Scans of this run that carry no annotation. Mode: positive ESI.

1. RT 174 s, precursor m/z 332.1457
<peakList>
  <pt mz="96.038" intensity="16"/>
  <pt mz="105.036" intensity="23"/>
  <pt mz="111.082" intensity="26"/>
  <pt mz="136.015" intensity="17"/>
  <pt mz="137.063" intensity="23"/>
  <pt mz="149.060" intensity="100"/>
  <pt mz="151.079" intensity="19"/>
  <pt mz="167.073" intensity="43"/>
  <pt mz="195.165" intensity="21"/>
  <pt mz="222.002" intensity="21"/>
  <pt mz="231.116" intensity="19"/>
  <pt mz="231.164" intensity="21"/>
  <pt mz="235.067" intensity="20"/>
  <pt mz="238.058" intensity="21"/>
  <pt mz="250.932" intensity="17"/>
  <pt mz="259.116" intensity="16"/>
  <pt mz="263.086" intensity="28"/>
  <pt mz="271.103" intensity="20"/>
  <pt mz="277.137" intensity="24"/>
  <pt mz="278.117" intensity="20"/>
  <pt mz="282.100" intensity="19"/>
  <pt mz="287.141" intensity="20"/>
  <pt mz="288.129" intensity="19"/>
  <pt mz="289.098" intensity="16"/>
  <pt mz="293.178" intensity="17"/>
  <pt mz="295.148" intensity="20"/>
  <pt mz="299.179" intensity="24"/>
  <pt mz="317.274" intensity="26"/>
</peakList>

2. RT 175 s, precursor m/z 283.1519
<peakList>
  <pt mz="85.066" intensity="67"/>
  <pt mz="109.100" intensity="34"/>
  <pt mz="113.060" intensity="46"/>
  <pt mz="120.078" intensity="53"/>
  <pt mz="121.027" intensity="42"/>
  <pt mz="123.074" intensity="55"/>
  <pt mz="170.106" intensity="38"/>
  <pt mz="172.145" intensity="34"/>
  <pt mz="185.138" intensity="41"/>
  <pt mz="185.184" intensity="25"/>
  <pt mz="197.108" intensity="37"/>
  <pt mz="202.136" intensity="38"/>
  <pt mz="207.098" intensity="82"/>
  <pt mz="208.103" intensity="62"/>
  <pt mz="209.080" intensity="42"/>
  <pt mz="209.232" intensity="38"/>
  <pt mz="221.140" intensity="47"/>
  <pt mz="225.117" intensity="47"/>
  <pt mz="234.071" intensity="31"/>
  <pt mz="247.135" intensity="100"/>
  <pt mz="248.146" intensity="19"/>
  <pt mz="249.102" intensity="39"/>
  <pt mz="256.788" intensity="20"/>
  <pt mz="265.144" intensity="50"/>
  <pt mz="267.168" intensity="57"/>
  <pt mz="267.206" intensity="33"/>
  <pt mz="275.174" intensity="44"/>
  <pt mz="281.162" intensity="23"/>
</peakList>

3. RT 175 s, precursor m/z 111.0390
<peakList>
  <pt mz="87.002" intensity="65"/>
  <pt mz="88.023" intensity="100"/>
  <pt mz="91.028" intensity="64"/>
  <pt mz="99.014" intensity="57"/>
</peakList>

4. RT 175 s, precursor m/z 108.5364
<peakList>
  <pt mz="97.515" intensity="99"/>
  <pt mz="98.511" intensity="100"/>
  <pt mz="104.358" intensity="41"/>
</peakList>

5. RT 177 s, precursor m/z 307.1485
<peakList>
  <pt mz="105.078" intensity="19"/>
  <pt mz="137.062" intensity="100"/>
  <pt mz="139.045" intensity="55"/>
  <pt mz="153.018" intensity="38"/>
  <pt mz="167.073" intensity="66"/>
  <pt mz="171.056" intensity="49"/>
  <pt mz="181.047" intensity="89"/>
  <pt mz="190.124" intensity="89"/>
  <pt mz="203.081" intensity="66"/>
  <pt mz="222.069" intensity="79"/>
  <pt mz="231.781" intensity="64"/>
  <pt mz="261.045" intensity="30"/>
  <pt mz="271.149" intensity="60"/>
  <pt mz="271.176" intensity="59"/>
  <pt mz="276.925" intensity="70"/>
  <pt mz="282.878" intensity="77"/>
  <pt mz="289.270" intensity="58"/>
  <pt mz="291.136" intensity="44"/>
  <pt mz="297.949" intensity="69"/>
  <pt mz="305.160" intensity="71"/>
  <pt mz="307.150" intensity="70"/>
</peakList>

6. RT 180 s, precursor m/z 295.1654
<peakList>
  <pt mz="99.076" intensity="15"/>
  <pt mz="101.068" intensity="13"/>
  <pt mz="121.099" intensity="13"/>
  <pt mz="136.017" intensity="14"/>
  <pt mz="139.052" intensity="33"/>
  <pt mz="140.053" intensity="17"/>
  <pt mz="143.109" intensity="14"/>
  <pt mz="145.056" intensity="12"/>
  <pt mz="151.027" intensity="14"/>
  <pt mz="156.023" intensity="14"/>
  <pt mz="160.074" intensity="14"/>
  <pt mz="165.126" intensity="13"/>
  <pt mz="180.088" intensity="14"/>
  <pt mz="190.132" intensity="12"/>
  <pt mz="201.119" intensity="14"/>
  <pt mz="217.053" intensity="14"/>
  <pt mz="218.164" intensity="14"/>
  <pt mz="238.868" intensity="15"/>
  <pt mz="243.030" intensity="12"/>
  <pt mz="244.881" intensity="12"/>
  <pt mz="245.027" intensity="15"/>
  <pt mz="256.816" intensity="12"/>
  <pt mz="269.091" intensity="16"/>
  <pt mz="273.114" intensity="12"/>
  <pt mz="274.983" intensity="15"/>
  <pt mz="279.189" intensity="12"/>
  <pt mz="293.135" intensity="19"/>
  <pt mz="295.161" intensity="100"/>
</peakList>

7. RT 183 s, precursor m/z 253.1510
<peakList>
  <pt mz="85.865" intensity="50"/>
  <pt mz="93.073" intensity="48"/>
  <pt mz="95.022" intensity="31"/>
  <pt mz="122.066" intensity="34"/>
  <pt mz="125.034" intensity="27"/>
  <pt mz="146.821" intensity="4"/>
  <pt mz="169.086" intensity="33"/>
  <pt mz="177.083" intensity="33"/>
  <pt mz="194.075" intensity="30"/>
  <pt mz="207.147" intensity="27"/>
  <pt mz="209.937" intensity="16"/>
  <pt mz="210.958" intensity="32"/>
  <pt mz="235.144" intensity="100"/>
  <pt mz="237.019" intensity="22"/>
  <pt mz="237.221" intensity="37"/>
  <pt mz="253.151" intensity="27"/>
</peakList>

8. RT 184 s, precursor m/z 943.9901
<peakList>
  <pt mz="163.043" intensity="38"/>
  <pt mz="225.060" intensity="28"/>
  <pt mz="271.133" intensity="21"/>
  <pt mz="285.126" intensity="25"/>
  <pt mz="325.194" intensity="21"/>
  <pt mz="330.004" intensity="21"/>
  <pt mz="354.996" intensity="27"/>
  <pt mz="438.659" intensity="23"/>
  <pt mz="481.196" intensity="29"/>
  <pt mz="510.026" intensity="21"/>
  <pt mz="548.240" intensity="19"/>
  <pt mz="563.170" intensity="30"/>
  <pt mz="577.216" intensity="20"/>
  <pt mz="583.139" intensity="25"/>
  <pt mz="599.205" intensity="20"/>
  <pt mz="610.912" intensity="21"/>
  <pt mz="620.125" intensity="22"/>
  <pt mz="655.277" intensity="24"/>
  <pt mz="674.339" intensity="33"/>
  <pt mz="675.083" intensity="21"/>
  <pt mz="697.108" intensity="19"/>
  <pt mz="705.431" intensity="21"/>
  <pt mz="781.304" intensity="21"/>
  <pt mz="844.889" intensity="22"/>
  <pt mz="891.178" intensity="28"/>
  <pt mz="898.046" intensity="21"/>
  <pt mz="913.332" intensity="19"/>
  <pt mz="943.986" intensity="100"/>
</peakList>

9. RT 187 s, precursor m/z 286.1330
<peakList>
  <pt mz="101.064" intensity="57"/>
  <pt mz="111.115" intensity="52"/>
  <pt mz="113.100" intensity="55"/>
  <pt mz="139.071" intensity="53"/>
  <pt mz="173.101" intensity="24"/>
  <pt mz="181.079" intensity="12"/>
  <pt mz="187.115" intensity="45"/>
  <pt mz="189.814" intensity="58"/>
  <pt mz="198.145" intensity="55"/>
  <pt mz="207.141" intensity="30"/>
  <pt mz="207.169" intensity="18"/>
  <pt mz="220.142" intensity="53"/>
  <pt mz="250.148" intensity="27"/>
  <pt mz="250.966" intensity="11"/>
  <pt mz="251.076" intensity="40"/>
  <pt mz="251.139" intensity="29"/>
  <pt mz="252.316" intensity="43"/>
  <pt mz="264.002" intensity="42"/>
  <pt mz="269.124" intensity="100"/>
  <pt mz="269.160" intensity="45"/>
  <pt mz="286.135" intensity="49"/>
</peakList>

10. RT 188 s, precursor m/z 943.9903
<peakList>
  <pt mz="145.046" intensity="70"/>
  <pt mz="213.033" intensity="59"/>
  <pt mz="261.965" intensity="51"/>
  <pt mz="321.130" intensity="63"/>
  <pt mz="359.120" intensity="95"/>
  <pt mz="365.196" intensity="76"/>
  <pt mz="366.158" intensity="92"/>
  <pt mz="367.201" intensity="62"/>
  <pt mz="376.836" intensity="74"/>
  <pt mz="429.081" intensity="74"/>
  <pt mz="445.149" intensity="100"/>
  <pt mz="466.947" intensity="55"/>
  <pt mz="505.479" intensity="91"/>
  <pt mz="539.191" intensity="77"/>
  <pt mz="541.025" intensity="76"/>
  <pt mz="541.086" intensity="57"/>
  <pt mz="595.352" intensity="92"/>
  <pt mz="603.199" intensity="59"/>
  <pt mz="622.106" intensity="65"/>
  <pt mz="633.303" intensity="53"/>
  <pt mz="651.192" intensity="54"/>
  <pt mz="656.616" intensity="58"/>
  <pt mz="672.127" intensity="63"/>
  <pt mz="687.203" intensity="54"/>
  <pt mz="695.881" intensity="53"/>
  <pt mz="812.092" intensity="59"/>
  <pt mz="822.224" intensity="53"/>
  <pt mz="892.568" intensity="72"/>
</peakList>

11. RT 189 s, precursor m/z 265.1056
<peakList>
  <pt mz="107.087" intensity="57"/>
  <pt mz="121.104" intensity="47"/>
  <pt mz="145.062" intensity="39"/>
  <pt mz="157.120" intensity="38"/>
  <pt mz="160.054" intensity="40"/>
  <pt mz="167.070" intensity="41"/>
  <pt mz="173.057" intensity="100"/>
  <pt mz="174.984" intensity="41"/>
  <pt mz="183.102" intensity="34"/>
  <pt mz="185.117" intensity="44"/>
  <pt mz="187.083" intensity="61"/>
  <pt mz="188.071" intensity="49"/>
  <pt mz="190.094" intensity="48"/>
  <pt mz="191.175" intensity="45"/>
  <pt mz="205.083" intensity="86"/>
  <pt mz="205.149" intensity="52"/>
  <pt mz="206.089" intensity="59"/>
  <pt mz="209.117" intensity="58"/>
  <pt mz="209.154" intensity="50"/>
  <pt mz="214.111" intensity="38"/>
  <pt mz="217.077" intensity="60"/>
  <pt mz="218.085" intensity="55"/>
  <pt mz="223.122" intensity="40"/>
  <pt mz="224.101" intensity="31"/>
  <pt mz="229.104" intensity="71"/>
  <pt mz="238.113" intensity="34"/>
  <pt mz="247.092" intensity="33"/>
  <pt mz="249.143" intensity="51"/>
</peakList>

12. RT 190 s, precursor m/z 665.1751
<peakList>
  <pt mz="172.886" intensity="34"/>
  <pt mz="175.057" intensity="23"/>
  <pt mz="200.976" intensity="27"/>
  <pt mz="206.092" intensity="25"/>
  <pt mz="213.161" intensity="28"/>
  <pt mz="219.015" intensity="23"/>
  <pt mz="224.985" intensity="23"/>
  <pt mz="229.149" intensity="24"/>
  <pt mz="232.996" intensity="31"/>
  <pt mz="241.091" intensity="25"/>
  <pt mz="272.096" intensity="25"/>
  <pt mz="273.127" intensity="24"/>
  <pt mz="274.127" intensity="25"/>
  <pt mz="275.056" intensity="31"/>
  <pt mz="296.065" intensity="27"/>
  <pt mz="305.168" intensity="24"/>
  <pt mz="357.728" intensity="23"/>
  <pt mz="365.192" intensity="37"/>
  <pt mz="381.188" intensity="25"/>
  <pt mz="403.092" intensity="24"/>
  <pt mz="411.098" intensity="26"/>
  <pt mz="424.101" intensity="27"/>
  <pt mz="477.145" intensity="24"/>
  <pt mz="479.104" intensity="24"/>
  <pt mz="518.094" intensity="24"/>
  <pt mz="624.161" intensity="25"/>
  <pt mz="662.247" intensity="25"/>
  <pt mz="665.169" intensity="100"/>
</peakList>

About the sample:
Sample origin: Homo sapiens
Instrument: maXis
Study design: Skin swabs from healthy volunteers were collected weekly over 9 weeks while beauty product use was stopped, then a set of common products was applied, then normal routines resumed. The study asks how personal care products change skin chemistry and how long their ingredients persist.
Clinical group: healthy
Time: week 0.5
Treatment: personal products before study
Method: C18 positive ESI, maXis Q-TOF
Material: skin swab, Foot
Dataset: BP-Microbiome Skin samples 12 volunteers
